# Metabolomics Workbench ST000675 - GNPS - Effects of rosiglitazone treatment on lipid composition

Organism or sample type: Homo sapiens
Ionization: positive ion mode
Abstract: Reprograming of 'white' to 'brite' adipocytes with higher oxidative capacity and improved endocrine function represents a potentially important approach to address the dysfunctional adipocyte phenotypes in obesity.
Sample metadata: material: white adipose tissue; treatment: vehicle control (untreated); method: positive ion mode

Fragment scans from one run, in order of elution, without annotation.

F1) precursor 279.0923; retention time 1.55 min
98.9768; 999 / 123.0009; 78 / 149.0204; 668 / 156.9763; 88 / 158.9977; 917 / 159.0324; 355 / 171.0377; 69 / 173.0480; 208 / 183.0388; 119 / 201.0468; 686 / 205.0887; 75 / 219.0157; 220 / 219.0583; 104 / 219.0735; 52 / 219.0894; 232

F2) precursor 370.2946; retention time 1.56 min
115.0603; 88 / 119.0835; 57 / 129.0674; 82 / 141.0720; 157 / 142.0761; 402 / 157.1014; 999 / 185.1304; 51 / 203.1093; 184 / 203.1449; 207 / 227.1270; 162 / 353.2728; 42

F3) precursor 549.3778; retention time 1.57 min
87.0461; 24 / 88.1180; 91 / 89.0601; 54 / 89.0639; 27 / 119.0785; 47 / 119.0879; 31 / 133.0651; 99 / 133.0872; 62 / 137.0688; 40 / 235.1468; 52 / 250.1138; 50 / 265.2426; 28 / 265.2561; 56 / 283.2682; 156 / 309.2659; 108 / 309.2799; 446 / 325.1259; 62 / 503.2370; 58 / 504.2447; 291 / 504.2752; 19 / 523.3522; 280 / 531.8578; 378 / 532.3637; 132 / 540.8678; 126 / 549.3752; 999

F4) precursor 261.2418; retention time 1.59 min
98.9766; 999 / 99.9757; 510 / 116.9818; 40 / 140.0049; 131 / 141.0029; 307 / 158.9983; 327 / 160.0422; 374 / 201.0657; 262 / 201.0886; 157

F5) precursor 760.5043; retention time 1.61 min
89.0614; 11 / 133.0877; 27 / 309.2766; 225 / 309.2960; 156 / 371.0980; 34 / 371.2236; 23 / 654.2393; 121 / 742.2665; 96 / 751.9979; 129 / 760.5056; 999

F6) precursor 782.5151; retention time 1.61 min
89.0614; 21 / 309.2767; 403 / 774.0008; 441 / 782.5151; 999

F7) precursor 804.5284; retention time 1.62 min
309.2780; 327 / 795.9971; 106 / 796.0283; 195 / 804.5323; 999

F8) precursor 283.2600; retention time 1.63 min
55.0582; 163 / 59.0609; 169 / 102.9713; 890 / 114.9619; 999 / 140.0691; 195 / 153.0907; 271 / 162.9874; 140 / 171.0204; 287 / 223.0040; 819 / 265.1854; 714

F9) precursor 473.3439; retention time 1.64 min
59.0646; 157 / 203.0663; 31 / 456.2354; 23 / 456.2550; 12 / 473.3414; 999

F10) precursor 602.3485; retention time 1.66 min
117.0714; 23 / 119.0857; 121 / 133.0652; 74 / 271.1367; 52 / 289.1398; 45 / 421.2001; 49 / 423.2224; 49 / 437.1971; 33 / 466.2046; 46 / 540.2352; 62 / 557.2979; 330 / 602.3465; 999

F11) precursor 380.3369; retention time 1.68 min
89.0609; 194 / 133.0846; 188 / 151.1000; 59 / 177.1012; 45 / 195.1226; 999 / 363.3081; 848 / 380.3405; 585

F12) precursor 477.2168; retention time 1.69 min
128.9528; 105 / 183.0439; 251 / 228.9892; 90 / 229.0017; 387 / 435.1726; 999 / 477.2204; 472

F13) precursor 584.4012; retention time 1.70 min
89.0595; 78 / 133.0889; 43 / 309.2767; 254 / 524.2485; 28 / 524.2792; 57 / 549.5031; 87 / 567.3735; 79 / 567.4003; 276 / 575.8853; 238 / 584.4034; 999

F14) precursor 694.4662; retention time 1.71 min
165.1273; 20 / 177.1115; 21 / 195.1231; 22 / 287.1541; 70 / 309.2754; 329 / 331.1821; 47 / 375.2122; 30 / 438.1808; 43 / 463.2597; 37 / 579.5367; 463 / 588.3020; 38 / 677.4338; 144 / 685.9524; 376 / 694.4650; 999

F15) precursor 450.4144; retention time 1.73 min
59.0622; 47 / 88.1159; 208 / 195.0689; 113 / 223.0498; 121 / 433.1533; 999

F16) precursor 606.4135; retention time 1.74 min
74.0971; 50 / 147.0819; 94 / 309.2769; 764 / 597.9036; 999 / 606.4190; 677

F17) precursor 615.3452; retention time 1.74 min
59.0610; 42 / 89.0579; 47 / 131.0705; 34 / 133.0846; 118 / 177.1165; 106 / 415.2505; 322 / 416.2408; 41 / 416.2602; 258 / 552.2747; 47 / 570.1893; 95 / 615.3481; 999

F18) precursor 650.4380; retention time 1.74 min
133.0791; 52 / 133.0892; 46 / 155.0690; 37 / 309.2780; 354 / 371.2356; 77 / 432.2687; 42 / 532.3314; 46 / 589.2167; 231 / 633.4156; 215 / 641.9296; 882 / 650.4349; 999

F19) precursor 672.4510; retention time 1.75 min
89.0633; 44 / 133.0835; 14 / 143.1629; 56 / 199.0990; 33 / 265.2388; 19 / 309.2783; 225 / 655.4091; 121 / 663.8824; 30 / 663.9315; 228 / 663.9429; 106 / 672.4600; 999

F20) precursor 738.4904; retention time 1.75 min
133.0900; 72 / 239.1500; 41 / 309.2746; 102 / 309.2823; 153 / 463.2466; 57 / 729.9658; 36 / 729.9911; 263 / 738.4882; 999

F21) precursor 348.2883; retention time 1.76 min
98.9849; 413 / 113.0585; 102 / 174.9872; 85 / 176.9878; 42 / 220.1224; 999 / 235.1493; 661 / 252.9980; 203 / 254.9860; 204 / 313.1392; 170 / 330.9971; 511 / 331.0201; 233 / 331.1433; 87 / 348.2863; 745

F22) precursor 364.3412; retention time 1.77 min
84.0797; 19 / 88.1093; 97 / 100.1185; 83 / 151.0991; 76 / 195.1273; 87 / 213.1437; 121 / 252.0500; 180 / 322.2006; 148 / 329.2531; 56 / 347.1833; 286 / 364.3373; 999

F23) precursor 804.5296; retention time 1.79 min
89.0655; 19 / 133.0851; 28 / 177.1116; 43 / 203.0147; 13 / 309.2774; 252 / 419.2169; 31 / 551.3102; 14 / 796.0010; 65 / 796.0325; 159 / 804.5297; 999

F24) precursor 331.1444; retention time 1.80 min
91.0584; 174 / 92.0589; 40 / 98.9872; 303 / 149.0340; 51 / 150.0255; 86 / 176.9931; 65 / 189.0645; 77 / 205.0986; 151 / 219.1123; 62 / 220.1261; 999 / 235.1465; 874 / 252.9899; 112 / 313.1350; 174 / 314.1527; 211

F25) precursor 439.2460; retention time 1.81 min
101.0216; 29 / 107.0851; 89 / 133.0635; 124 / 135.0801; 197 / 161.1299; 164 / 207.0969; 145 / 263.1221; 468 / 319.1956; 330 / 379.2042; 84 / 379.2157; 28 / 439.2520; 999

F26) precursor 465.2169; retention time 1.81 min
119.0788; 64 / 143.0839; 139 / 197.0721; 184 / 207.1147; 84 / 220.1262; 432 / 223.1504; 44 / 235.1485; 999 / 237.1579; 494 / 331.1468; 886

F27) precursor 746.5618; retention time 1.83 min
89.0569; 8 / 133.0796; 71 / 177.1104; 8 / 532.3293; 90 / 547.3273; 176 / 729.5498; 22 / 737.9895; 11 / 746.5626; 999

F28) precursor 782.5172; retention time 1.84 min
177.1120; 25 / 309.2773; 355 / 309.3043; 34 / 419.2173; 52 / 459.2853; 27 / 631.3658; 48 / 722.1767; 68 / 765.4945; 53 / 774.0017; 453 / 782.5216; 999

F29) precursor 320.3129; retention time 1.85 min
93.0715; 246 / 98.9764; 571 / 133.0365; 221 / 149.1287; 78 / 161.1276; 81 / 175.1507; 253 / 200.0575; 271 / 221.0973; 284 / 278.1160; 213 / 285.1768; 807 / 303.2282; 999 / 320.3173; 513

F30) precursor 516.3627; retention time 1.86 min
104.1074; 73 / 119.0895; 61 / 131.0110; 27 / 135.0800; 19 / 161.0139; 61 / 281.1393; 27 / 327.3006; 101 / 413.2590; 24 / 415.1974; 49 / 457.2880; 364 / 471.2162; 69 / 499.3018; 71 / 516.3668; 999

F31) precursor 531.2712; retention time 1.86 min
119.0849; 788 / 397.2093; 192 / 531.2720; 999

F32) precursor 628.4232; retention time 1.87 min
133.0845; 137 / 309.2811; 241 / 532.3359; 42 / 568.2780; 181 / 611.4047; 75 / 619.8651; 151 / 619.8986; 45 / 619.9206; 121 / 628.4225; 999

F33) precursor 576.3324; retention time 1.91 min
119.0853; 203 / 133.0660; 36 / 263.1296; 83 / 307.1169; 40 / 397.2020; 95 / 411.1826; 47 / 531.2737; 555 / 576.3286; 999

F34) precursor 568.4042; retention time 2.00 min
59.0651; 139 / 60.0839; 64 / 159.1141; 42 / 184.0727; 255 / 492.3289; 55 / 509.1835; 62 / 509.2106; 94 / 510.3577; 999 / 568.4005; 138

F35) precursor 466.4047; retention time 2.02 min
112.9995; 21 / 133.0897; 11 / 225.0595; 29 / 239.1464; 176 / 255.2339; 48 / 365.2116; 9 / 408.2609; 29 / 415.0261; 39 / 421.3423; 30 / 421.3570; 30 / 431.0496; 138 / 431.0979; 30 / 448.1680; 20 / 449.2293; 92 / 449.2891; 20 / 466.4075; 999

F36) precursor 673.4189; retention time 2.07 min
133.0814; 49 / 143.1137; 116 / 143.1548; 999 / 309.2753; 104 / 310.2742; 134 / 459.2771; 131 / 459.2987; 41 / 460.2830; 195 / 664.9180; 228 / 673.4185; 189

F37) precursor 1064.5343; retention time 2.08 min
531.2727; 197 / 576.3256; 999 / 1064.5426; 116

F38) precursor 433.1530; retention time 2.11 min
57.0752; 22 / 147.0158; 19 / 147.1184; 74 / 151.0165; 24 / 159.0786; 20 / 205.0396; 23 / 215.1379; 23 / 215.1511; 17 / 223.0482; 74 / 244.9987; 64 / 271.2074; 39 / 279.1102; 122 / 321.0319; 183 / 335.1857; 134 / 377.0895; 352 / 433.1533; 999

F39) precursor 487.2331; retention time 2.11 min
151.0512; 49 / 235.1062; 165 / 281.0670; 191 / 487.2357; 999

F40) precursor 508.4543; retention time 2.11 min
321.0248; 44 / 322.0327; 174 / 323.0348; 137 / 377.0896; 86 / 378.0949; 398 / 379.0959; 791 / 434.1505; 141 / 435.1595; 546 / 473.3502; 44 / 491.2206; 999

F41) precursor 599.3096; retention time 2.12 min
69.0429; 125 / 111.0377; 56 / 119.0861; 273 / 133.0664; 74 / 243.1039; 44 / 397.1962; 85 / 477.1474; 62 / 531.2707; 777 / 539.1564; 66 / 582.2392; 51 / 599.3084; 999

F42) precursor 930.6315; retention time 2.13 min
309.2798; 135 / 399.2904; 63 / 400.3091; 24 / 400.3288; 24 / 531.2840; 36 / 548.2891; 46 / 576.3285; 28 / 587.4153; 38 / 631.4617; 30 / 870.3203; 35 / 895.5909; 35 / 913.5914; 291 / 913.6160; 559 / 913.6822; 24 / 930.6313; 999

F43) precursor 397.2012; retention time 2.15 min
119.0870; 999 / 133.0676; 51 / 135.0835; 207 / 295.1953; 153 / 296.2010; 919 / 315.1478; 237

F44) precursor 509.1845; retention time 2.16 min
147.1187; 575 / 321.0217; 999 / 436.1593; 116 / 453.1255; 356 / 468.1529; 121

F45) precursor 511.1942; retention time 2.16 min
184.0734; 216 / 327.2931; 44 / 455.1406; 614 / 493.3488; 55 / 511.1988; 999

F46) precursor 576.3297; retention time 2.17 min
119.0857; 286 / 133.0646; 66 / 263.1279; 113 / 307.1188; 30 / 397.2040; 102 / 411.1781; 64 / 531.2764; 719 / 576.3340; 999

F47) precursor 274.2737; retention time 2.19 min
111.0477; 18 / 173.1297; 88 / 193.1235; 70 / 274.2769; 999

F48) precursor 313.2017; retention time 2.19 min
91.0551; 792 / 93.0363; 54 / 149.0226; 760 / 205.0852; 386 / 295.1947; 999 / 313.2062; 199

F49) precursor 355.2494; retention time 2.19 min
295.1946; 999 / 313.2037; 58

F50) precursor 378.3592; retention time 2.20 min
57.0723; 50 / 89.0569; 31 / 279.0957; 249 / 295.1772; 85 / 295.2057; 228 / 296.1954; 328 / 297.0163; 57 / 361.0966; 47 / 378.3594; 999

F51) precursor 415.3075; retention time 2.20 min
119.0851; 82 / 295.1945; 999 / 313.2003; 52 / 355.2162; 154 / 355.2531; 52
